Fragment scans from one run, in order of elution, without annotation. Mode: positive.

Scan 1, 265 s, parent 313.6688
m/z (Th) | RA %
---: | ---:
86.084 | 5
86.099 | 12
116.071 | 57
117.028 | 5
117.075 | 6
160.064 | 7
174.095 | 6
183.151 | 5
188.048 | 21
203.056 | 4
203.091 | 6
205.052 | 8
205.065 | 10
206.025 | 4
206.054 | 10
211.057 | 4
211.139 | 5
212.147 | 4
217.077 | 16
223.057 | 5
231.899 | 4
232.129 | 4
238.124 | 4
239.143 | 4
245.064 | 12
259.113 | 9
260.103 | 4
268.958 | 5
273.055 | 4
273.136 | 100
274.135 | 11
277.221 | 4
295.215 | 7
301.131 | 24
302.102 | 6
302.132 | 15

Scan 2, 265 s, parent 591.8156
m/z (Th) | RA %
---: | ---:
118.085 | 10
166.053 | 10
167.112 | 9
186.108 | 15
197.171 | 8
199.110 | 9
209.135 | 11
218.117 | 9
227.112 | 14
229.151 | 23
230.124 | 14
231.147 | 16
236.130 | 10
245.055 | 15
245.113 | 100
246.122 | 25
254.148 | 8
296.099 | 8
313.164 | 8
326.132 | 9
342.162 | 12
342.224 | 10
356.194 | 13
358.087 | 8
365.159 | 12
396.156 | 11
397.146 | 11
415.220 | 8
473.281 | 9
515.285 | 9
556.328 | 8
560.270 | 9
586.351 | 9
589.318 | 10
590.250 | 9
590.300 | 11

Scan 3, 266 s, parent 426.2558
m/z (Th) | RA %
---: | ---:
116.068 | 7
128.108 | 10
147.082 | 10
162.069 | 9
179.126 | 10
184.127 | 9
199.085 | 8
213.161 | 7
215.142 | 100
216.148 | 6
217.107 | 8
220.089 | 7
220.156 | 8
222.103 | 9
228.094 | 8
229.150 | 10
230.114 | 7
244.120 | 7
247.139 | 12
254.005 | 8
259.146 | 9
260.156 | 8
266.049 | 7
306.110 | 7
309.181 | 42
309.968 | 8
314.191 | 6
333.153 | 8
351.133 | 11
365.189 | 11
368.143 | 9
381.254 | 8
383.040 | 10
398.264 | 8
407.208 | 6
408.269 | 13

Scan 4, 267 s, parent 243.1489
m/z (Th) | RA %
---: | ---:
120.081 | 15
170.103 | 17
171.093 | 5
197.163 | 3
198.146 | 11
206.122 | 10
213.071 | 13
214.118 | 11
215.114 | 19
243.148 | 100

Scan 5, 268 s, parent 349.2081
m/z (Th) | RA %
---: | ---:
120.044 | 17
151.099 | 18
157.962 | 6
163.047 | 19
175.064 | 16
183.145 | 18
185.122 | 14
193.099 | 10
195.107 | 15
214.144 | 17
229.160 | 31
230.158 | 27
231.123 | 100
231.159 | 7
231.224 | 5
258.218 | 14
259.037 | 19
259.122 | 26
279.211 | 12
299.114 | 6
347.130 | 21
347.181 | 18
349.210 | 12

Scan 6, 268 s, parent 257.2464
m/z (Th) | RA %
---: | ---:
83.084 | 100
103.074 | 63
163.064 | 73
163.086 | 99
197.131 | 100
210.087 | 25
216.008 | 52
219.207 | 76
234.019 | 52
240.134 | 72

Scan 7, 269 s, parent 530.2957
m/z (Th) | RA %
---: | ---:
116.063 | 18
118.084 | 13
129.110 | 12
133.063 | 15
155.056 | 17
156.083 | 14
157.063 | 16
174.091 | 12
207.114 | 13
211.112 | 12
213.121 | 25
224.127 | 14
226.078 | 12
227.090 | 11
229.151 | 100
230.155 | 13
231.123 | 15
241.082 | 16
256.167 | 17
261.078 | 11
261.107 | 14
285.155 | 16
318.214 | 11
322.162 | 16
329.160 | 13
332.162 | 13
336.116 | 14
345.162 | 13
350.059 | 15
369.162 | 13
374.154 | 14
378.244 | 12
411.215 | 12
510.254 | 14
528.251 | 12
530.300 | 78

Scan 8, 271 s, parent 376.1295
m/z (Th) | RA %
---: | ---:
86.094 | 20
135.096 | 19
148.100 | 14
167.052 | 15
185.071 | 73
212.149 | 15
213.069 | 25
214.067 | 11
229.146 | 12
233.094 | 32
255.192 | 5
259.127 | 11
259.177 | 11
263.110 | 11
279.232 | 17
293.086 | 17
312.111 | 20
314.132 | 17
329.195 | 11
330.086 | 10
330.119 | 100
331.146 | 12
331.208 | 15
337.165 | 15
359.205 | 13
371.219 | 8
374.228 | 17
376.127 | 83

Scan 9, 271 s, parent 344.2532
m/z (Th) | RA %
---: | ---:
97.042 | 8
110.074 | 4
113.073 | 20
118.095 | 7
159.076 | 52
175.069 | 11
176.117 | 9
178.119 | 8
185.166 | 8
193.109 | 8
213.090 | 6
225.159 | 7
229.159 | 14
249.139 | 8
279.025 | 5
280.132 | 7
284.224 | 9
299.188 | 12
311.164 | 12
326.239 | 7
327.191 | 14
327.233 | 100
327.992 | 3
328.225 | 13
334.263 | 6
344.249 | 13

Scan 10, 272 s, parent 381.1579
m/z (Th) | RA %
---: | ---:
84.085 | 4
100.014 | 4
102.057 | 4
105.035 | 10
116.071 | 4
121.091 | 5
156.139 | 4
163.065 | 4
167.086 | 3
169.104 | 3
183.106 | 4
185.125 | 4
186.099 | 6
217.124 | 5
222.062 | 4
226.102 | 4
229.153 | 12
230.111 | 4
231.127 | 17
244.130 | 5
247.132 | 3
250.193 | 4
251.133 | 6
252.086 | 5
252.138 | 5
252.156 | 4
259.081 | 5
267.185 | 3
273.138 | 26
296.126 | 3
301.088 | 3
301.122 | 4
315.657 | 4
326.173 | 4
337.164 | 6
381.154 | 100

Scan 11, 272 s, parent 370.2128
m/z (Th) | RA %
---: | ---:
86.096 | 4
87.101 | 3
117.079 | 3
132.075 | 3
132.101 | 4
160.046 | 4
178.060 | 9
183.147 | 23
184.155 | 5
188.045 | 16
205.076 | 4
206.060 | 15
211.145 | 18
212.150 | 4
217.080 | 4
229.154 | 100
230.164 | 10
273.089 | 5
273.134 | 90
274.142 | 18
301.127 | 37
302.132 | 12
368.133 | 3

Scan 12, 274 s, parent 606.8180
m/z (Th) | RA %
---: | ---:
120.079 | 23
171.143 | 14
183.144 | 27
185.161 | 14
211.140 | 19
213.088 | 25
217.128 | 13
229.125 | 29
229.154 | 27
230.116 | 100
231.124 | 17
233.127 | 17
237.151 | 19
245.128 | 32
248.187 | 13
249.102 | 15
257.166 | 19
265.158 | 26
288.032 | 13
299.053 | 16
305.145 | 14
324.095 | 14
329.122 | 14
337.212 | 28
338.227 | 15
344.166 | 13
344.196 | 16
345.180 | 29
365.215 | 18
368.181 | 13
371.207 | 14
381.156 | 15
399.206 | 21
451.743 | 18
474.294 | 14
604.293 | 24

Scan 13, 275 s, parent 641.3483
m/z (Th) | RA %
---: | ---:
101.070 | 9
131.070 | 5
167.119 | 8
195.112 | 7
199.110 | 12
217.128 | 6
227.105 | 34
228.104 | 10
229.123 | 18
229.159 | 7
231.149 | 5
235.096 | 6
244.121 | 9
246.114 | 9
247.131 | 7
255.111 | 17
267.056 | 5
283.111 | 5
310.179 | 5
311.171 | 6
342.180 | 27
344.182 | 100
345.178 | 26
356.191 | 10
382.168 | 8
419.187 | 5
455.256 | 7
456.261 | 9
472.236 | 7
472.288 | 9
495.240 | 6
555.345 | 7
583.323 | 5
584.318 | 8
606.214 | 6
632.833 | 5

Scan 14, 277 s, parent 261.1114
m/z (Th) | RA %
---: | ---:
147.081 | 4
155.067 | 8
199.157 | 11
217.065 | 11
219.103 | 8
220.791 | 5
233.147 | 8
239.999 | 6
245.185 | 6
261.109 | 100

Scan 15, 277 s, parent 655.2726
m/z (Th) | RA %
---: | ---:
169.137 | 7
195.112 | 5
208.074 | 9
217.141 | 5
229.151 | 12
244.126 | 23
245.120 | 7
245.144 | 6
248.120 | 5
263.143 | 6
267.052 | 8
268.105 | 7
269.130 | 6
298.181 | 8
300.148 | 7
301.146 | 6
308.212 | 7
326.248 | 6
327.175 | 7
338.133 | 7
342.181 | 7
344.177 | 5
346.167 | 7
346.192 | 6
409.271 | 6
427.236 | 6
433.159 | 5
522.219 | 6
537.246 | 10
538.205 | 6
577.290 | 7
596.258 | 16
652.412 | 9
653.320 | 5
653.409 | 12
655.277 | 100

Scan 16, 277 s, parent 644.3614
m/z (Th) | RA %
---: | ---:
132.073 | 16
185.114 | 15
186.088 | 16
197.124 | 16
198.078 | 20
227.111 | 38
229.153 | 65
244.115 | 15
244.138 | 21
245.119 | 20
247.115 | 15
253.187 | 18
260.157 | 19
274.136 | 15
284.095 | 20
302.196 | 23
310.128 | 16
338.161 | 20
342.177 | 30
344.184 | 20
348.194 | 20
356.190 | 21
360.185 | 16
380.159 | 22
388.221 | 17
398.217 | 18
428.216 | 17
456.283 | 23
471.207 | 15
531.293 | 19
532.030 | 16
541.267 | 18
545.225 | 15
589.273 | 15
641.284 | 28
644.364 | 100

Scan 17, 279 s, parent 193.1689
m/z (Th) | RA %
---: | ---:
91.051 | 100
101.071 | 93
123.961 | 97
128.985 | 72
133.071 | 65
137.109 | 93
169.955 | 68
187.021 | 68

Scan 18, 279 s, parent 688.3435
m/z (Th) | RA %
---: | ---:
116.069 | 15
129.107 | 8
136.076 | 6
171.149 | 6
183.146 | 47
184.148 | 13
211.144 | 14
222.060 | 20
222.114 | 7
229.152 | 14
240.077 | 28
241.082 | 8
242.086 | 10
244.119 | 11
250.062 | 6
266.129 | 6
268.070 | 13
317.135 | 7
326.153 | 7
326.209 | 100
327.208 | 26
331.147 | 6
335.150 | 71
336.141 | 12
354.135 | 6
363.144 | 64
364.159 | 11
365.162 | 7
370.127 | 11
373.115 | 6
440.263 | 8
460.184 | 19
573.176 | 10
573.285 | 44
574.281 | 11
688.337 | 15

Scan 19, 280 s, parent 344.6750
m/z (Th) | RA %
---: | ---:
105.073 | 23
116.034 | 6
116.069 | 78
116.123 | 4
170.981 | 10
181.046 | 8
191.111 | 6
198.124 | 7
213.176 | 10
215.138 | 11
222.063 | 7
223.080 | 14
229.143 | 9
230.114 | 6
233.146 | 7
240.074 | 46
241.084 | 8
241.139 | 11
263.201 | 10
267.085 | 8
268.070 | 27
282.156 | 10
293.101 | 5
297.209 | 11
301.128 | 8
308.200 | 11
318.158 | 4
321.084 | 8
326.258 | 7
335.151 | 100
336.105 | 8
336.147 | 15
337.173 | 8
340.053 | 6
340.162 | 8
343.138 | 5

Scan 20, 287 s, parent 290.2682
m/z (Th) | RA %
---: | ---:
91.054 | 24
110.057 | 43
110.074 | 24
116.073 | 100
117.092 | 25
166.085 | 20
178.133 | 19
183.153 | 20
223.152 | 19
233.076 | 18
233.129 | 21
242.174 | 9
251.120 | 13
251.165 | 34
270.063 | 24
284.963 | 6
285.070 | 14

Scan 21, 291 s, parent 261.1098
m/z (Th) | RA %
---: | ---:
116.063 | 58
128.063 | 70
136.065 | 99
171.120 | 73
183.173 | 100
186.016 | 87
213.980 | 57
218.090 | 51
221.013 | 42
259.146 | 77
259.175 | 96

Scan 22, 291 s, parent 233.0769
m/z (Th) | RA %
---: | ---:
93.050 | 11
115.082 | 9
133.965 | 14
173.111 | 11
175.950 | 7
191.058 | 12
203.124 | 16
217.140 | 5
221.976 | 8
233.079 | 100

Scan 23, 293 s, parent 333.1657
m/z (Th) | RA %
---: | ---:
120.081 | 28
122.025 | 13
123.065 | 16
132.105 | 25
174.122 | 50
175.095 | 23
199.132 | 18
220.131 | 30
221.129 | 6
221.939 | 12
222.135 | 22
230.090 | 35
234.149 | 20
244.143 | 24
246.101 | 16
275.078 | 13
276.077 | 30
277.092 | 12
279.225 | 32
291.003 | 13
319.234 | 21
328.041 | 31
329.397 | 10
333.169 | 100

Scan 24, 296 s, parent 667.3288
m/z (Th) | RA %
---: | ---:
264.114 | 38
265.119 | 5
292.045 | 3
292.108 | 100
293.112 | 23
667.326 | 4

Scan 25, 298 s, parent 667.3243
m/z (Th) | RA %
---: | ---:
185.075 | 5
204.972 | 3
229.148 | 7
263.845 | 4
264.110 | 54
266.120 | 5
270.184 | 3
279.129 | 4
292.107 | 100
293.109 | 15
294.100 | 6
311.121 | 5
311.220 | 3
326.205 | 4
423.124 | 3
439.160 | 4
511.289 | 3

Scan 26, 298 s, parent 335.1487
m/z (Th) | RA %
---: | ---:
91.056 | 15
119.049 | 18
136.067 | 28
155.145 | 17
165.053 | 13
182.078 | 100
183.084 | 11
184.134 | 12
186.150 | 14
229.039 | 14
233.129 | 14
242.082 | 12
290.199 | 11
291.201 | 8
298.954 | 11
313.192 | 12
333.086 | 13

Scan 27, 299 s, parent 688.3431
m/z (Th) | RA %
---: | ---:
80.929 | 7
116.072 | 10
167.054 | 8
183.111 | 8
183.153 | 42
184.157 | 12
193.048 | 8
211.144 | 51
212.153 | 11
213.142 | 7
229.140 | 7
229.162 | 8
231.109 | 10
241.118 | 9
243.145 | 8
250.065 | 20
251.144 | 9
267.085 | 8
268.071 | 64
326.131 | 8
326.209 | 100
327.205 | 16
335.153 | 96
336.152 | 12
363.145 | 42
364.153 | 15
432.212 | 8
449.192 | 8
456.151 | 7
460.196 | 20
489.071 | 7
492.989 | 6
534.295 | 7
573.268 | 29
573.298 | 29
617.029 | 10

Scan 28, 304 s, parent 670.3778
m/z (Th) | RA %
---: | ---:
195.072 | 17
205.078 | 20
217.135 | 13
228.128 | 20
229.152 | 13
244.133 | 16
246.127 | 27
264.110 | 15
269.157 | 16
295.099 | 17
295.155 | 48
295.197 | 13
296.167 | 34
297.176 | 16
314.173 | 13
314.192 | 13
314.846 | 14
330.024 | 19
342.177 | 26
346.185 | 15
360.180 | 19
376.220 | 25
377.233 | 16
392.202 | 19
405.187 | 25
462.980 | 13
473.125 | 13
473.276 | 100
474.253 | 31
474.282 | 53
488.927 | 14
539.289 | 25
540.294 | 15
652.352 | 15
652.417 | 17
670.377 | 95

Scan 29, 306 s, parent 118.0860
m/z (Th) | RA %
---: | ---:
117.091 | 11
118.047 | 11
118.087 | 100

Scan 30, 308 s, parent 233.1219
m/z (Th) | RA %
---: | ---:
192.057 | 24
227.022 | 100

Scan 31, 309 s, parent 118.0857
m/z (Th) | RA %
---: | ---:
118.054 | 11
118.085 | 100

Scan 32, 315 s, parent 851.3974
m/z (Th) | RA %
---: | ---:
120.082 | 16
216.039 | 24
233.077 | 14
234.088 | 14
239.944 | 17
268.000 | 28
295.945 | 18
297.930 | 17
300.094 | 19
323.029 | 15
340.182 | 15
364.233 | 15
386.189 | 16
391.925 | 16
420.000 | 15
431.949 | 18
432.917 | 15
437.157 | 25
437.196 | 100
438.095 | 14
438.180 | 19
438.206 | 20
447.779 | 13
451.929 | 15
465.165 | 13
484.416 | 14
491.321 | 19
554.255 | 20
564.994 | 16
583.331 | 15
594.817 | 18
675.979 | 43
735.426 | 13
807.655 | 13
807.986 | 66
809.017 | 25

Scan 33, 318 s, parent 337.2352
m/z (Th) | RA %
---: | ---:
110.071 | 20
142.897 | 14
171.150 | 20
244.160 | 22
263.036 | 29
279.154 | 26
292.150 | 22
299.089 | 5
330.936 | 31
335.197 | 26
335.225 | 45
337.236 | 100

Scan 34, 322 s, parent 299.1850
m/z (Th) | RA %
---: | ---:
125.099 | 42
127.150 | 38
239.228 | 32
240.140 | 30
240.223 | 43
253.163 | 51
254.182 | 37
256.132 | 49
257.250 | 100
271.118 | 22
273.198 | 17
275.263 | 33
279.241 | 24
279.960 | 20
280.242 | 30
297.231 | 70

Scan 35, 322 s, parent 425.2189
m/z (Th) | RA %
---: | ---:
149.098 | 18
167.059 | 42
181.074 | 23
185.072 | 52
194.992 | 24
202.113 | 16
213.064 | 15
215.149 | 11
243.093 | 14
255.174 | 17
262.139 | 17
266.113 | 61
272.099 | 15
278.199 | 10
279.715 | 6
280.145 | 100
281.151 | 53
283.884 | 12
293.130 | 16
294.100 | 20
294.123 | 26
294.699 | 6
308.096 | 18
308.136 | 37
309.140 | 45
326.210 | 20
331.225 | 19
337.156 | 15
369.203 | 5
378.349 | 17
380.306 | 15
382.232 | 13
383.223 | 23
423.203 | 11
423.318 | 55

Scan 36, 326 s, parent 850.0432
m/z (Th) | RA %
---: | ---:
91.053 | 13
198.979 | 12
219.052 | 12
267.123 | 10
299.890 | 8
317.943 | 14
318.892 | 12
319.927 | 11
322.956 | 11
343.170 | 9
396.166 | 12
399.233 | 10
445.128 | 9
471.984 | 9
485.237 | 10
491.296 | 9
493.962 | 15
512.672 | 11
520.262 | 9
563.957 | 12
574.368 | 9
584.000 | 10
632.818 | 14
633.784 | 10
655.299 | 9
675.986 | 18
680.694 | 8
765.121 | 9
807.864 | 9
807.996 | 100
808.986 | 15
809.029 | 9
810.009 | 9
845.360 | 12
848.039 | 8
848.270 | 13

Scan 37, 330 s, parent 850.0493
m/z (Th) | RA %
---: | ---:
129.104 | 13
177.985 | 13
207.948 | 12
229.158 | 14
240.175 | 17
245.936 | 13
256.077 | 11
256.974 | 12
257.171 | 11
269.149 | 23
270.121 | 18
299.917 | 10
302.141 | 12
353.192 | 14
356.916 | 11
407.129 | 11
440.248 | 10
461.003 | 10
482.970 | 10
547.308 | 12
563.962 | 16
582.208 | 10
583.966 | 12
603.193 | 11
656.982 | 14
716.420 | 9
772.676 | 11
781.304 | 14
786.051 | 10
807.842 | 10
807.919 | 19
807.995 | 100
808.913 | 14
808.993 | 17
819.807 | 18
850.043 | 14

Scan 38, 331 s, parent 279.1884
m/z (Th) | RA %
---: | ---:
219.080 | 25
219.107 | 11
234.157 | 20
267.000 | 12
270.164 | 11
279.190 | 100

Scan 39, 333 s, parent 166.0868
m/z (Th) | RA %
---: | ---:
107.046 | 21
124.080 | 100

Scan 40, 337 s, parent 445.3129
m/z (Th) | RA %
---: | ---:
96.092 | 19
125.138 | 12
133.096 | 13
141.128 | 13
153.108 | 13
165.131 | 22
167.055 | 17
170.068 | 24
183.139 | 20
185.094 | 18
245.158 | 19
245.226 | 24
252.897 | 11
263.219 | 19
279.222 | 14
281.250 | 38
289.155 | 15
299.218 | 17
299.256 | 100
300.259 | 15
311.150 | 25
337.234 | 20
340.158 | 23
360.173 | 17
367.172 | 11
386.978 | 17
396.996 | 17
409.297 | 12
412.105 | 24
419.202 | 18
425.319 | 14
427.310 | 39
427.336 | 19
428.310 | 44
443.199 | 20
443.234 | 12

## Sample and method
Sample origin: Staphylococcus epidermidis
Instrument: maXis
Sample: medium: Tryptic Soy Broth; extract: methanol; material: bacterial culture supernatant extract; setting: healthy human skin isolate
Study: Staphylococcus healthy skin isolates
